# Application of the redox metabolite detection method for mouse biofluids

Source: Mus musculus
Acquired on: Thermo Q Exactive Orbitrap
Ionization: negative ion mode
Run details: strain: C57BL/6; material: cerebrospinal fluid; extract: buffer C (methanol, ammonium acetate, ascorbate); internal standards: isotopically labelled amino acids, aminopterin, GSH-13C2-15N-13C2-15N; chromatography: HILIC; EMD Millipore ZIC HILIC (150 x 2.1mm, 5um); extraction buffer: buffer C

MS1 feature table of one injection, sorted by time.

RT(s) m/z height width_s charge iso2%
493 316.981 2.8e4 9 - -
495 307.950 3.0e4 8 - -
495 145.022 9.2e4 14 - -
495 405.029 5.3e4 9 - -
495 93.019 3.5e4 8 - -
495 169.124 3.0e4 9 - -
495 325.095 2.6e4 14 - -
495 277.145 2.4e4 18 - -
495 358.016 2.3e4 11 - -
495 231.999 2.1e4 12 - -
496 256.045 2.0e4 27 - -
497 391.033 1.3e5 15 - -
497 323.043 1.1e5 14 1 -
497 318.064 8.4e4 19 - -
497 222.992 6.2e4 15 - -
497 145.024 4.9e4 9 - -
497 150.002 4.0e4 18 - -
497 297.023 3.5e4 11 - -
497 128.997 3.0e4 8 - -
497 344.031 2.8e4 9 - -
497 350.042 2.7e4 11 - -
497 561.081 2.6e4 5 - -
497 361.022 2.4e4 8 - -
497 367.015 2.3e4 6 - -
497 133.066 2.2e4 30 - -
497 309.174 2.0e4 8 - -
497 343.028 1.9e4 6 - -
498 358.040 1.7e5 14 - -
498 404.045 8.0e4 20 - -
498 248.078 4.2e4 17 - -
498 346.059 4.2e4 15 - -
498 461.020 4.1e4 9 - -
498 357.032 4.0e4 11 - -
498 298.047 3.8e4 6 - -
498 313.018 3.6e4 9 - -
498 230.067 3.6e4 23 - -
498 117.056 3.2e4 12 - -
498 241.145 3.0e4 40 - -
498 183.103 3.0e4 18 - -
498 239.202 2.7e4 3 - -
498 86.000 2.6e4 6 - -
498 125.097 2.6e4 6 - -
498 163.076 2.4e4 6 - -
498 449.105 2.4e4 8 - -
498 589.076 2.3e4 20 - -
498 223.076 2.2e4 6 - -
498 312.010 2.1e4 6 - -
498 423.039 2.0e4 8 - -
498 362.085 1.9e4 17 - -
498 332.062 1.9e4 5 - -
499 345.027 9.7e4 12 1 -
499 379.033 6.2e4 11 - -
499 351.038 4.8e4 12 - -
500 145.009 1.7e5 6 - -
500 616.088 7.4e4 13 - -
500 362.054 7.3e4 12 - -
500 390.049 6.4e4 12 - -
500 380.064 5.4e4 4 - -
500 261.073 4.7e4 16 - -
500 212.018 4.4e4 18 - -
500 89.044 3.2e4 9 - -
500 118.999 3.2e4 14 - -
500 74.025 2.9e4 15 - -
500 198.986 2.9e4 14 - -
500 249.171 2.8e4 8 - -
500 199.134 2.7e4 18 - -
500 96.009 2.5e4 23 - -
501 276.073 2.2e4 8 - -
501 100.040 1.2e5 26 - -
501 336.058 1.1e5 12 - -
501 408.060 4.1e4 12 - -
501 224.083 3.7e4 41 - -
501 96.985 3.5e4 18 - -
501 359.043 3.3e4 9 - -
501 107.050 3.2e4 30 - -
501 294.994 3.1e4 41 - -
501 93.019 3.0e4 11 - -
501 91.040 2.8e4 18 - -
501 409.044 2.8e4 15 - -
501 381.085 2.8e4 9 - -
501 294.010 2.7e4 16 - -
501 360.055 2.6e4 14 - -
501 378.037 2.4e4 15 - -
501 344.043 2.3e4 11 - -
501 328.049 2.1e4 14 - -
501 571.065 2.1e4 8 - -
503 96.977 1.0e5 21 - -
503 182.007 9.2e4 15 - -
503 342.045 6.4e4 18 - -
503 185.013 3.8e4 15 - -
503 422.056 3.4e4 10 - -
503 202.036 3.2e4 23 - -
503 116.080 3.1e4 12 - -
503 390.037 2.5e4 18 - -
503 125.061 2.3e4 6 - -
503 384.051 2.2e4 8 - -
503 390.982 2.1e4 17 - -
504 617.071 3.3e4 14 - -
504 438.053 2.1e4 12 - -
504 320.063 1.8e5 24 1 -
504 382.063 8.3e4 18 - -
504 245.078 5.6e4 18 - -
504 302.052 3.9e4 44 - -
504 92.025 2.6e4 26 - -
504 361.058 2.0e4 11 - -
504 318.047 1.9e4 14 - -
505 404.065 3.7e4 13 - -
506 136.004 7.1e4 18 - -
506 374.054 6.4e4 14 - -
506 387.066 5.7e4 15 - -
506 210.034 2.5e4 8 - -
506 365.022 2.1e4 9 - -
506 370.063 2.1e4 3 - -
507 134.046 1.3e5 17 - -
507 305.052 7.4e4 20 - -
507 338.073 6.7e4 21 - -
507 127.004 6.0e4 14 - -
507 187.098 4.8e4 36 - -
507 244.046 4.6e4 11 - -
507 170.028 4.0e4 36 - -
507 386.035 3.6e4 15 - -
507 137.967 2.9e4 27 - -
507 332.062 2.7e4 12 - -
507 131.071 2.7e4 23 - -
507 165.067 2.7e4 18 - -
507 357.075 2.4e4 4 - -
507 130.051 2.1e4 6 - -
507 224.028 1.9e4 6 - -
508 292.067 7.1e4 36 - -
509 196.023 5.2e4 18 - -
509 231.051 3.9e4 16 - -
509 220.147 3.5e4 6 - -
509 414.077 3.2e4 8 - -
509 159.066 3.1e4 18 - -
509 140.035 3.1e4 17 - -
509 290.088 2.9e4 15 - -
509 107.036 2.8e4 17 - -
509 221.182 2.7e4 6 - -
509 244.057 2.5e4 11 - -
509 166.023 2.5e4 11 - -
509 263.089 2.1e4 5 - -
509 372.971 1.9e4 27 - -
509 343.051 1.9e4 6 - -
510 93.019 3.7e4 20 - -
510 156.943 3.5e4 14 - -
510 187.061 2.4e4 11 - -
510 213.143 2.4e4 15 - -
510 233.191 2.4e4 6 - -
510 131.024 2.2e4 12 - -
510 313.004 2.0e4 20 - -
511 304.068 8.9e4 18 - -
511 274.057 4.4e4 23 - -
511 306.052 4.0e4 3 - -
512 125.900 2.9e4 17 - -
512 225.186 2.8e4 9 - -
512 278.015 2.4e4 14 - -
512 228.009 2.3e4 8 - -
512 211.134 2.1e4 6 - -
513 228.000 1.3e5 18 - -
513 366.068 7.6e4 26 - -
513 394.966 6.6e4 6 - -
513 229.997 5.0e4 12 - -
513 330.047 3.3e4 21 - -
513 159.030 2.2e4 6 - -
513 140.978 2.1e4 11 - -
513 227.129 2.0e4 6 - -
515 258.062 8.4e4 9 - -
515 327.057 5.9e4 17 - -
515 173.082 3.8e4 39 - -
515 334.090 3.5e4 12 - -
515 91.040 3.2e4 14 - -
515 185.118 3.2e4 29 - -
515 223.134 3.0e4 9 - -
515 155.035 2.7e4 17 - -
515 223.077 2.0e4 11 - -
516 141.031 1.7e5 17 - -
516 96.977 1.1e5 8 - -
516 291.083 7.7e4 23 - -
516 152.981 7.0e4 30 - -
516 262.057 5.3e4 22 - -
516 185.082 4.1e4 47 - -
516 154.947 3.1e4 18 - -
516 182.010 2.8e4 6 - -
516 83.025 2.4e4 15 - -
516 232.925 2.4e4 3 - -
516 381.032 2.3e4 18 - -
516 153.067 2.2e4 15 - -
516 125.097 2.1e4 17 - -
516 229.000 2.1e4 7 - -
518 351.074 5.8e4 18 - -
518 123.020 3.0e4 24 - -
518 362.091 2.9e4 14 - -
518 247.046 2.1e4 18 - -
518 216.036 1.9e4 11 - -
519 401.058 6.1e4 18 - -
519 348.058 1.6e5 20 - -
519 254.015 1.1e5 18 - -
519 234.062 7.2e4 17 - -
519 226.012 7.1e4 17 - -
519 378.074 6.2e4 12 - -
519 307.048 4.9e4 5 - -
519 213.002 4.8e4 23 - -
519 103.999 3.4e4 27 - -
519 215.056 3.4e4 20 - -
519 318.094 3.3e4 23 - -
519 405.029 3.0e4 13 - -
519 379.051 3.0e4 14 - -
519 124.988 3.0e4 12 - -
519 361.008 2.7e4 8 - -
519 330.081 2.7e4 8 - -
519 282.033 2.4e4 12 - -
519 389.101 2.4e4 9 - -
519 223.034 2.3e4 13 - -
519 128.997 2.2e4 9 - -
519 323.062 2.0e4 9 - -
519 116.983 2.0e4 8 - -
519 130.087 2.0e4 8 - -
519 205.053 2.0e4 6 - -
519 236.005 1.9e4 12 - -
520 323.079 6.4e4 16 - -
520 228.009 2.2e4 5 - -
520 349.078 2.1e4 12 1 -
521 231.062 1.5e5 15 1 -
521 217.030 1.4e5 18 - -
521 397.080 4.6e4 14 - -
521 384.051 3.5e4 17 1 -
521 348.075 3.5e4 12 - -
521 382.080 2.6e4 12 - -
521 331.115 2.5e4 17 - -
521 157.051 2.4e4 17 - -
521 151.076 2.0e4 6 - -
522 309.102 7.3e4 14 - -
522 366.109 3.4e4 12 - -
522 277.057 2.7e4 15 - -
522 357.068 9.0e4 13 - -
522 333.047 7.5e4 16 - -
522 283.030 6.6e4 17 - -
522 127.004 5.3e4 8 - -
522 153.017 4.4e4 17 - -
522 86.000 2.7e4 24 - -
522 112.040 2.6e4 30 - -
522 311.062 2.4e4 14 - -
522 74.025 2.4e4 9 - -
522 275.041 2.0e4 8 - -
523 435.078 3.1e4 17 - -
523 394.081 2.6e4 11 - -
524 367.106 1.3e5 11 1 -
524 123.061 9.1e4 14 - -
524 461.131 8.8e4 9 1 -
524 347.026 8.5e4 21 - -
524 187.022 8.4e4 12 - -
524 352.094 7.9e4 10 - -
524 168.054 6.3e4 15 - -
524 269.014 5.9e4 12 - -
524 271.057 5.7e4 19 - -
524 139.051 5.0e4 17 - -
524 169.087 4.2e4 27 - -
524 221.054 3.5e4 9 - -
524 133.041 3.4e4 15 - -
524 233.067 3.3e4 15 - -
524 96.985 3.3e4 17 - -
524 280.067 2.9e4 9 - -
524 387.018 2.8e4 8 - -
524 164.981 2.7e4 6 - -
524 182.964 2.6e4 8 - -
524 483.112 2.4e4 11 - -
524 364.070 2.4e4 11 - -
524 166.023 2.3e4 15 - -
524 378.085 2.0e4 14 - -
524 464.991 1.9e4 3 - -
525 631.177 2.0e4 8 - -
525 365.054 1.5e5 13 1 -
525 339.074 7.6e4 11 - -
525 353.073 6.0e4 14 - -
525 337.058 4.7e4 9 - -
525 141.017 4.7e4 17 - -
525 365.025 4.0e4 16 - -
525 235.121 3.2e4 15 - -
525 309.064 3.2e4 14 - -
525 294.083 3.1e4 20 - -
525 111.045 2.8e4 23 - -
525 429.098 2.8e4 11 - -
525 127.040 2.7e4 33 - -
525 396.096 2.7e4 11 - -
525 653.159 2.6e4 6 - -
525 317.049 2.5e4 12 - -
525 234.158 2.5e4 10 - -
525 96.009 2.4e4 9 - -
525 279.053 2.3e4 5 - -
525 112.999 2.3e4 9 - -
525 156.943 2.2e4 9 - -
525 381.049 2.0e4 3 - -
527 172.958 8.0e4 36 - -
527 151.051 6.7e4 18 - -
527 95.014 6.2e4 16 - -
527 293.039 5.3e4 11 - -
527 364.057 4.8e4 10 - -
527 145.123 4.4e4 38 - -
527 112.012 4.2e4 27 - -
527 380.048 3.5e4 15 - -
527 126.020 3.4e4 18 - -
527 371.084 3.1e4 7 - -
527 116.960 3.1e4 36 - -
527 122.033 3.0e4 29 - -
527 380.074 2.7e4 12 - -
527 185.118 2.6e4 8 - -
527 305.212 2.6e4 24 - -
527 343.030 2.5e4 9 - -
528 339.057 1.7e5 10 1 3
528 428.095 1.4e5 15 - -
528 169.062 1.2e5 18 - -
528 148.033 1.1e5 33 - -
528 615.183 8.2e4 10 - -
528 141.092 4.5e4 42 - -
528 232.983 3.4e4 6 - -
528 113.061 3.2e4 44 - -
528 199.134 2.8e4 11 - -
528 224.104 2.4e4 5 - -
528 131.024 2.2e4 15 - -
529 363.056 6.3e4 7 - -
530 361.100 7.8e4 18 - -
530 637.165 5.1e4 4 1 -
530 149.036 4.9e4 14 - -
530 149.010 4.4e4 35 - -
530 149.097 4.1e4 48 - -
530 99.045 3.9e4 39 - -
530 388.050 2.8e4 6 - -
530 403.100 2.7e4 18 - -
530 224.028 2.1e4 6 - -
530 356.976 2.0e4 6 - -
530 394.063 1.9e4 4 - -
531 143.035 1.4e5 29 - -
531 196.984 1.4e5 151 - -
531 348.062 1.0e5 7 - -
531 395.021 9.0e4 9 1 -
531 327.034 7.8e4 9 - -
531 371.024 5.8e4 9 - -
531 587.049 5.6e4 6 1 -
531 103.040 4.3e4 53 - -
531 334.078 4.2e4 4 - -
531 616.185 2.6e4 9 - -
531 586.042 2.0e4 4 - -
531 301.068 2.0e4 3 - -
532 389.034 1.6e5 8 1 -
533 95.980 1.8e5 96 - -
533 278.998 1.5e5 10 - -
533 347.043 1.5e5 4 - -
533 218.031 1.3e5 32 - -
533 130.062 1.0e5 7 - -
533 319.079 9.7e4 18 - -
533 386.066 9.6e4 7 - -
533 357.027 9.2e4 4 - -
533 116.983 8.4e4 7 - -
533 349.042 8.3e4 10 - -
533 74.991 8.3e4 148 - -
533 335.043 8.3e4 4 - -
533 390.049 7.9e4 9 1 -
533 394.965 7.1e4 9 - -
533 374.054 6.6e4 6 - -
533 407.045 6.5e4 9 - -
533 319.048 6.2e4 9 - -
533 144.030 6.0e4 41 - -
533 362.077 5.9e4 4 - -
533 278.002 4.8e4 4 - -
533 340.203 4.0e4 4 - -
533 263.041 3.6e4 4 - -
533 409.044 3.5e4 4 - -
533 389.053 3.3e4 4 - -
533 511.132 3.3e4 18 - -
533 318.051 3.2e4 4 - -
533 356.110 3.2e4 15 - -
533 377.043 3.1e4 7 - -
533 265.056 3.0e4 10 - -
533 313.165 2.9e4 4 - -
533 346.047 2.7e4 4 - -
533 381.048 2.2e4 3 - -
534 265.148 1.8e5 12 1 -
534 309.174 2.4e4 9 - -
534 442.184 2.2e4 25 - -
534 80.965 1.4e5 151 - -
534 123.902 9.8e4 39 - -
534 359.066 5.5e4 27 - -
534 364.078 5.4e4 6 - -
534 292.067 5.0e4 4 - -
534 294.180 4.9e4 4 - -
534 419.010 4.3e4 24 - -
534 573.029 3.8e4 4 - -
534 473.185 3.7e4 22 - -
534 502.220 3.7e4 25 - -
536 168.082 1.8e5 152 - -
536 572.057 1.4e5 6 1 -
536 570.046 1.3e5 7 - -
536 557.058 1.2e5 7 - -
536 469.212 1.2e5 6 - -
536 249.149 8.4e4 4 - -
536 488.205 6.1e4 4 - -
537 96.977 1.9e5 19 - -
537 391.033 1.1e5 7 - -
537 86.000 9.7e4 7 - -
537 235.170 9.1e4 55 - -
